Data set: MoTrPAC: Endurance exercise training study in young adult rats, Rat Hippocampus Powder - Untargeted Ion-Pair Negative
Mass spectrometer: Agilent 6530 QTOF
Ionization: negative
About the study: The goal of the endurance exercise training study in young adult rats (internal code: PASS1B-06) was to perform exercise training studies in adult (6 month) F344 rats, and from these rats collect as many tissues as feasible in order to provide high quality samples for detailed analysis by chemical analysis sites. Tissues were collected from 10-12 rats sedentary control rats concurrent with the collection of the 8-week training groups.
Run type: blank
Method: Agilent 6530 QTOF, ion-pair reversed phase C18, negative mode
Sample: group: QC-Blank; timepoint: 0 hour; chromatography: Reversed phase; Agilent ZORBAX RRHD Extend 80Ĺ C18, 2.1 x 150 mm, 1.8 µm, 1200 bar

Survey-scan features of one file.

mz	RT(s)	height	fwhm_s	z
778.917	159	9.5e2	7	-
660.940	159	8.5e2	8	-
611.916	159	8.0e2	15	-
709.878	159	7.4e2	17	-
728.838	159	7.2e2	9	-
517.962	160	7.7e2	11	-
632.886	161	1.3e3	32	-
535.919	161	8.6e2	12	-
662.939	161	8.4e2	6	-
540.000	161	8.0e2	11	-
852.915	161	7.8e2	7	-
890.916	161	7.7e2	9	-
771.909	161	6.9e2	15	-
828.800	161	6.6e2	16	-
600.959	162	1.2e3	11	-
534.926	162	1.0e3	9	-
606.984	162	8.0e2	16	-
880.946	162	7.8e2	10	-
634.881	163	1.3e3	34	-
529.922	163	1.2e3	50	-
769.912	163	1.0e3	33	-
616.920	164	1.7e3	19	-
814.938	164	1.1e3	11	-
696.913	165	1.2e3	9	-
654.920	165	1.1e3	20	-
530.918	165	8.2e2	9	-
605.912	165	7.3e2	10	-
644.984	166	1.2e3	6	-
416.979	166	1.1e3	27	-
872.874	166	6.6e2	10	-
598.953	167	2.0e3	7	-
634.936	167	7.4e2	6	-
612.902	168	7.0e2	6	-
482.988	169	1.2e3	9	-
690.909	169	1.1e3	27	-
478.982	169	7.8e2	15	-
422.998	170	1.4e3	85	-
740.940	170	9.0e2	29	-
472.857	170	6.9e2	7	-
714.884	171	1.0e3	7	-
